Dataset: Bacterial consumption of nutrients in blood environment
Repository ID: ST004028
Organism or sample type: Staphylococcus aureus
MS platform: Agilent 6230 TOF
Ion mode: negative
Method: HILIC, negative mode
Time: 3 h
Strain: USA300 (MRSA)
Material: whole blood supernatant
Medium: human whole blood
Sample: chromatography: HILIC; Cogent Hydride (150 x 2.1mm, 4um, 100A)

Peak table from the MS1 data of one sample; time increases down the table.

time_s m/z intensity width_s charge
313 322.006 3.8e4 9 -
313 697.114 3.4e4 7 -
313 280.101 3.3e4 15 -
313 244.022 3.2e4 8 -
313 312.171 3.2e4 12 -
313 444.204 3.1e4 9 -
313 486.252 2.7e4 8 -
313 184.019 2.5e4 8 -
313 719.096 2.3e4 8 1
313 485.259 2.1e4 11 -
313 320.011 2.0e4 8 -
313 500.093 1.5e4 6 -
313 544.054 1.5e4 8 -
313 846.573 1.5e4 4 -
313 417.073 1.4e4 6 -
313 207.012 1.3e4 13 -
313 713.088 1.2e4 6 -
313 888.132 8.6e3 5 -
313 848.605 7.7e3 4 -
313 62.989 7.5e3 10 -
313 201.982 7.3e3 6 -
314 122.969 3.1e4 15 -
314 488.234 2.9e4 6 -
314 231.931 2.5e4 6 -
314 414.151 2.0e4 8 -
314 393.161 1.7e4 11 -
314 557.290 1.3e4 7 -
314 463.212 1.2e4 8 -
314 571.306 1.2e4 9 -
314 550.215 1.1e4 7 -
314 475.223 1.0e4 6 -
314 474.222 9.7e3 4 -
314 1037.999 8.9e3 32 -
314 556.288 8.7e3 8 -
314 403.171 8.2e3 4 -
314 157.976 7.3e3 12 -
315 539.235 2.8e4 7 -
315 364.158 2.1e4 7 -
315 445.215 2.0e4 9 -
315 462.214 1.2e4 5 -
315 489.228 1.2e4 4 -
315 447.201 9.3e3 6 -
315 417.186 8.3e3 18 -
315 524.319 7.0e3 4 -
316 236.014 2.6e4 10 -
316 314.101 2.3e4 11 -
316 400.163 1.6e4 8 -
316 428.167 1.5e4 8 -
316 232.098 1.5e4 5 -
316 138.860 1.2e4 10 -
316 273.952 1.1e4 10 -
316 517.245 9.0e3 9 -
316 274.098 8.5e3 10 -
316 550.064 8.1e3 11 -
316 360.988 7.8e3 7 -
316 436.196 7.5e3 5 -
316 357.138 7.4e3 5 -
317 229.123 3.2e4 7 -
317 335.088 1.5e4 8 -
317 684.323 1.0e4 4 -
317 210.883 9.6e3 5 -
318 251.102 3.5e4 5 -
318 328.184 3.0e4 4 -
318 224.950 2.5e4 7 -
318 578.384 2.3e4 4 -
318 74.025 2.1e4 4 -
318 325.120 1.9e4 4 -
318 818.535 1.8e4 4 -
318 410.242 1.5e4 5 -
318 174.956 1.5e4 4 -
318 677.542 1.4e4 11 1
318 221.089 1.3e4 5 -
318 254.959 1.2e4 3 -
318 815.490 1.1e4 11 -
318 379.160 8.9e3 7 -
318 150.031 8.2e3 5 -
319 560.275 3.5e4 5 1
319 570.328 3.5e4 5 1
319 140.985 3.4e4 5 -
319 284.156 3.1e4 7 -
319 459.224 2.8e4 14 -
319 206.959 2.6e4 7 -
319 270.142 2.4e4 5 -
319 213.121 2.2e4 5 -
319 201.119 1.9e4 4 -
319 160.954 1.8e4 6 -
319 176.087 1.7e4 10 -
319 322.015 1.7e4 4 -
319 358.172 1.7e4 9 -
319 215.102 1.7e4 6 -
319 579.378 1.5e4 5 -
319 295.052 1.4e4 4 -
319 399.152 1.4e4 6 -
319 177.065 1.3e4 11 -
319 65.999 1.3e4 7 -
319 471.257 1.0e4 4 -
319 225.063 9.9e3 4 -
319 126.054 8.3e3 5 -
319 561.391 8.2e3 10 -
319 602.278 8.1e3 6 -
319 329.183 7.5e3 5 -
319 98.907 7.0e3 6 -
320 158.056 3.3e4 5 -
320 581.525 2.9e4 6 1
320 162.076 2.6e4 5 -
320 403.262 2.6e4 18 -
320 330.128 2.5e4 5 -
320 296.087 2.5e4 7 -
320 180.052 2.3e4 5 -
320 86.987 2.2e4 5 -
320 136.985 2.1e4 9 -
320 344.136 1.9e4 6 -
320 295.126 1.8e4 4 -
320 88.039 1.8e4 5 -
320 250.127 1.4e4 4 -
320 109.051 1.3e4 4 -
320 375.985 1.3e4 5 -
320 238.030 1.1e4 4 -
320 443.972 1.0e4 5 -
320 511.959 1.0e4 5 -
320 609.556 8.2e3 5 -
320 515.388 7.9e3 73 -
321 146.972 2.1e4 7 -
321 320.131 1.8e4 5 -
321 579.948 8.8e3 5 -
321 647.934 8.6e3 5 -
322 187.965 7.0e3 7 -
323 151.050 2.1e4 15 -
323 374.905 8.9e3 98 -
324 510.880 1.0e4 98 -
324 306.918 7.0e3 95 -
324 958.969 6.5e3 34 -
325 740.847 9.9e3 40 -
325 442.893 9.5e3 98 -
326 57.976 1.0e4 33 -
326 84.009 7.3e3 25 -
328 589.900 1.9e4 93 -
328 1065.917 1.6e4 21 -
328 385.937 1.5e4 128 1
328 1025.806 8.3e3 37 -
328 711.218 7.5e3 10 1
329 1119.779 6.5e3 14 -
330 1017.816 7.0e3 81 -
331 725.374 1.1e4 37 -
331 1099.305 8.2e3 31 -
331 590.901 7.9e3 88 -
331 623.411 7.2e3 16 -
332 1064.807 3.7e4 79 -
332 1132.795 3.1e4 78 -
332 1030.814 2.2e4 78 1
332 827.359 9.6e3 79 2
332 787.848 7.0e3 42 -
333 894.839 2.7e4 81 1
333 1098.802 2.0e4 78 -
333 793.361 1.0e4 30 -
333 1119.783 7.1e3 48 -
334 962.827 2.2e4 81 -
334 895.343 1.1e4 33 -
334 657.389 9.6e3 85 -
334 691.380 9.6e3 30 -
334 1035.800 7.5e3 9 -
334 881.840 7.1e3 78 -
335 1133.810 8.1e3 50 1
336 690.877 3.3e4 82 -
336 758.865 3.2e4 81 1
336 794.865 6.3e3 32 -
337 957.818 7.5e3 87 -
337 522.914 7.3e3 91 -
339 826.852 2.9e4 80 1
339 453.926 1.3e4 97 1
340 622.890 2.6e4 86 -
340 657.888 1.9e4 91 -
340 1065.808 9.1e3 15 -
341 725.878 1.9e4 84 -
341 362.940 6.4e3 63 -
342 861.851 1.2e4 34 -
342 711.874 6.1e3 85 -
343 1166.790 1.6e4 79 -
343 1175.798 6.3e3 40 -
343 1085.804 6.3e3 83 -
344 1037.995 6.9e3 7 -
346 949.828 6.5e3 82 -
346 674.941 6.2e3 28 -
348 997.825 8.9e3 31 -
349 564.331 6.6e3 19 1
350 948.254 8.9e3 18 -
350 186.037 6.8e3 18 -
351 540.329 1.6e4 15 1
351 744.291 1.1e4 15 -
351 1084.225 8.7e3 15 -
351 1152.212 8.5e3 16 -
351 1133.295 8.0e3 30 -
352 793.866 1.5e4 85 -
352 608.317 1.4e4 15 1
352 812.279 9.8e3 15 1
352 1016.238 8.3e3 17 1
353 676.303 1.5e4 14 1
353 880.266 8.8e3 16 1
354 198.012 6.4e3 19 -
355 218.951 1.9e4 19 -
355 929.337 9.5e3 35 -
355 250.964 6.8e3 125 -
357 1099.313 9.0e3 43 -
357 1167.297 8.0e3 75 2
358 340.234 6.5e3 45 -
360 963.335 1.0e4 75 -
360 793.374 1.0e4 22 -
361 929.344 1.1e4 44 -
361 997.850 8.2e3 17 -
361 250.024 7.8e3 10 -
362 1065.898 1.4e4 7 -
363 861.353 1.2e4 75 -
363 1031.322 1.0e4 77 -
363 759.372 9.8e3 56 2
363 929.866 9.2e3 13 -
365 725.379 1.1e4 47 -
365 895.350 1.1e4 45 -
365 1065.314 9.6e3 76 1
365 182.040 7.5e3 20 -
367 997.327 1.0e4 77 -
368 1133.305 7.8e3 46 -
372 213.047 8.0e3 27 -
372 281.034 6.9e3 12 -
372 170.945 6.3e3 19 -
372 824.933 6.2e3 35 -
373 339.231 2.0e4 68 -
373 564.331 8.1e3 14 -
373 688.959 7.6e3 35 -
373 700.307 6.6e3 9 -
373 145.974 6.2e3 57 -
373 142.927 6.1e3 17 -
374 1021.608 9.7e3 11 -
374 632.317 6.5e3 13 -
375 212.964 8.9e3 32 -
375 210.968 7.0e3 40 -
376 172.020 8.4e3 21 -
376 182.985 7.7e3 39 -
376 224.016 7.4e3 25 -
377 756.946 7.4e3 34 -
377 126.987 7.2e3 42 -
378 744.291 1.3e4 13 1
378 880.266 1.1e4 14 1
378 1152.213 8.9e3 16 1
378 211.081 7.8e3 54 -
378 1084.228 7.8e3 13 1
378 240.086 6.9e3 20 -
379 218.953 2.0e4 27 -
379 540.329 1.9e4 14 1
379 608.317 1.5e4 13 1
379 676.303 1.5e4 14 1
379 948.254 8.8e3 14 1
379 1016.240 8.3e3 16 1
380 812.279 1.2e4 13 1
380 198.014 8.4e3 39 -
380 620.972 7.8e3 31 -
381 172.015 6.4e3 10 -
382 136.984 1.1e4 41 -
383 691.386 9.7e3 50 2
383 847.847 7.7e3 50 -
383 821.843 7.6e3 88 -
384 740.490 1.1e4 18 1
385 713.472 3.5e4 16 1
385 1038.000 7.5e3 46 -
385 170.943 6.4e3 37 -
386 929.839 9.6e3 29 1
386 1119.787 7.4e3 8 1
387 623.417 6.7e3 26 -
388 578.868 1.2e4 105 -
388 861.859 1.1e4 50 -
388 111.857 7.6e3 8 -
389 1065.917 2.2e4 70 -
389 521.912 1.9e4 112 -
389 317.950 1.0e4 111 -
389 793.363 8.4e3 26 -
389 991.809 7.4e3 85 -
389 677.879 6.4e3 86 -
390 939.627 1.5e4 66 1
390 759.369 9.5e3 27 2
390 997.827 8.0e3 33 -
390 1051.808 7.5e3 33 1
390 1187.785 6.9e3 79 -
390 1119.777 6.9e3 11 -
390 983.821 6.8e3 79 -
391 646.855 1.2e4 182 -
391 658.889 7.7e3 90 -
391 813.854 6.3e3 82 -
391 1195.774 6.3e3 87 -
392 855.834 8.5e3 41 -
392 1127.784 7.3e3 33 -
393 1161.788 8.3e3 84 -
393 889.829 8.1e3 87 1
393 1133.803 7.2e3 30 1
393 745.867 6.6e3 84 -
393 1153.792 6.4e3 80 -
394 554.903 7.0e3 85 -
394 915.835 6.2e3 82 -
395 719.858 8.2e3 86 -
395 923.821 7.0e3 89 -
396 1066.918 8.8e3 58 1
396 651.871 7.5e3 87 1
396 779.861 6.8e3 82 -
397 1093.793 8.1e3 30 1
397 1059.797 6.4e3 89 -
398 970.816 1.6e4 36 -
398 1174.781 1.2e4 35 1
398 218.945 9.3e3 7 -
398 787.845 8.3e3 44 1
398 111.860 7.2e3 11 -
399 1038.803 1.3e4 36 -
399 753.856 8.1e3 88 -
400 685.868 7.1e3 80 -
401 1106.792 1.2e4 35 1
402 154.974 1.3e4 186 -
403 834.843 1.9e4 44 -
404 630.882 1.8e4 86 -
404 902.830 1.6e4 44 -
404 936.821 1.1e4 26 1
404 1072.795 1.1e4 26 1
404 1004.808 1.1e4 30 1
405 800.844 1.3e4 31 -
405 868.832 1.2e4 30 1
406 732.857 1.5e4 32 -
406 136.983 6.5e3 9 -
407 698.869 2.1e4 65 -
407 766.856 2.1e4 73 -
407 1012.795 1.6e4 45 -
407 664.869 1.5e4 40 -
407 1148.772 1.2e4 33 1
407 1140.783 9.3e3 31 -
407 1182.763 7.3e3 42 -
407 971.323 7.1e3 27 -
407 835.347 6.3e3 15 -
408 1080.783 1.3e4 44 -
408 1021.631 1.0e4 23 -
408 978.799 1.0e4 44 -
408 111.858 7.0e3 13 -
408 136.988 6.5e3 9 -
409 918.804 1.1e4 57 -
409 986.791 9.0e3 55 -
409 809.843 8.9e3 10 1
409 869.346 6.2e3 74 -
410 944.807 2.0e4 45 1
410 1046.788 8.6e3 37 -
410 1114.778 8.4e3 29 -
410 1190.751 7.9e3 42 -
411 1054.778 9.8e3 50 -
411 596.883 8.5e3 28 -
411 1122.766 7.6e3 55 -
412 1088.770 7.0e3 50 1
413 876.820 2.8e4 46 -
413 910.814 9.8e3 30 -
413 1156.757 6.6e3 44 1
414 808.832 3.7e4 55 -
414 198.016 6.6e3 22 -
415 842.824 9.9e3 50 -
417 713.471 2.9e4 16 1
417 850.818 1.2e4 91 -
417 537.888 7.6e3 108 -
418 740.491 7.1e3 17 1
419 301.065 9.0e3 58 -
420 638.863 9.5e3 40 -
420 809.856 8.0e3 15 -
420 182.985 6.6e3 12 -
421 182.040 6.4e3 13 -
421 250.024 6.2e3 7 -
422 673.865 9.9e3 61 -
424 136.987 6.6e3 7 -
424 877.849 6.1e3 14 -
425 199.031 6.6e3 19 -
425 250.021 6.2e3 13 -
426 782.829 1.4e4 117 1
426 218.944 1.3e4 20 -
426 816.819 9.6e3 64 -
427 674.860 7.4e3 48 -
430 774.835 1.1e4 53 -
430 706.851 1.1e4 44 -
430 469.904 6.9e3 27 -
431 606.871 7.5e3 99 -
431 198.011 6.6e3 55 -
434 689.843 7.5e3 27 -
434 809.838 7.1e3 22 -
435 714.843 1.5e4 168 -
436 893.797 7.4e3 61 -
436 1020.782 7.0e3 42 -
436 690.849 6.4e3 5 -
436 1046.771 6.2e3 11 -
437 748.828 1.0e4 76 -
437 1164.744 9.7e3 45 -
437 884.802 8.2e3 81 -
437 1062.759 7.9e3 66 -
437 538.884 7.7e3 112 -
437 1070.751 7.2e3 84 -
437 1130.745 6.9e3 64 -
437 1104.746 6.7e3 39 1
438 960.781 1.7e4 79 -
438 1096.756 9.9e3 75 1
439 824.806 2.8e4 98 1
439 994.776 8.1e3 50 -
439 952.794 7.2e3 51 1
440 1028.768 1.4e4 78 -
